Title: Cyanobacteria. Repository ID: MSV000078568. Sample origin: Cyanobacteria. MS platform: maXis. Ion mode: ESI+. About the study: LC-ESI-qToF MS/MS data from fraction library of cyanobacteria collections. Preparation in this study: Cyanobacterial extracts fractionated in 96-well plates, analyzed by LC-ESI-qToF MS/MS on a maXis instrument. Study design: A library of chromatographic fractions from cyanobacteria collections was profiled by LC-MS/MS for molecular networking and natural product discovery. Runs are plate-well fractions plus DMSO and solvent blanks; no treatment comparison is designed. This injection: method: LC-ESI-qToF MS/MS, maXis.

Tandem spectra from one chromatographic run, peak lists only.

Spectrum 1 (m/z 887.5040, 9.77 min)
big peaks, >30%	531.2404, 591.2607, 592.2642, 609.2689
mid-size peaks, 5-30%	532.2436, 549.2502, 559.2308, 593.2643, 608.2609, 610.2704

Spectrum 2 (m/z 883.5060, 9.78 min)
big peaks, >30%	591.2612, 609.2668
mid-size peaks, 5-30%	473.1022, 513.2242, 531.2404, 549.2494, 559.2338, 592.2640, 608.2606, 610.2698

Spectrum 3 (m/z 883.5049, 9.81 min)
big peaks, >30%	591.2587, 592.2625, 609.2701
mid-size peaks, 5-30%	531.2380, 532.2377, 549.2478, 559.2368, 608.2656, 610.2702, 869.5526

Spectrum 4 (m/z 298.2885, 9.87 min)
big peaks, >30%	161.1399, 186.8894, 229.2122, 231.2184, 247.2235, 252.8799, 253.0255, 257.2435, 262.2155, 296.1161

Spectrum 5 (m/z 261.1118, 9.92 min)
big peaks, >30%	107.0385, 181.0794, 241.0931, 245.2286, 246.1360, 252.9053, 259.0704, 259.1123, 259.2375, 259.2793

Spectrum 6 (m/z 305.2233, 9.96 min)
big peaks, >30%	165.0041, 170.9838, 175.0900, 219.2139, 274.2447, 295.8114, 303.1171, 303.1464, 303.2383, 303.2695

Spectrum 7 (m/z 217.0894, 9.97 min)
big peaks, >30%	122.1034, 135.1178, 174.9689, 199.1549, 215.0831, 215.1318

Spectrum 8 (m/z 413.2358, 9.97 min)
big peaks, >30%	95.0853, 137.1350, 179.1090, 301.1447, 315.2592, 319.1569, 374.3433, 410.4704, 411.3236, 411.4753

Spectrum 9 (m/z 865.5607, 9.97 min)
big peaks, >30%	145.0678, 226.9485, 330.2269, 413.2582, 430.9164, 431.2523, 462.8628, 473.0952, 614.4108, 812.8096

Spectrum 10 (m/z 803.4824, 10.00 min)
big peaks, >30%	413.2658, 414.2691
mid-size peaks, 5-30%	158.9618, 171.0023, 226.9539, 301.1416, 387.1114, 482.2204, 799.4713, 803.4754

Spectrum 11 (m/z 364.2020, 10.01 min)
big peaks, >30%	158.9628, 226.9511, 305.2432
mid-size peaks, 5-30%	127.1494, 164.0804, 191.0685, 306.2408, 321.2433, 361.2326, 362.3429

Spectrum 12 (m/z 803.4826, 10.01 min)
big peaks, >30%	413.2642, 414.2679
mid-size peaks, 5-30%	301.1380, 374.2165, 415.1884, 415.2698, 463.3126, 577.3312, 799.4693, 801.5006
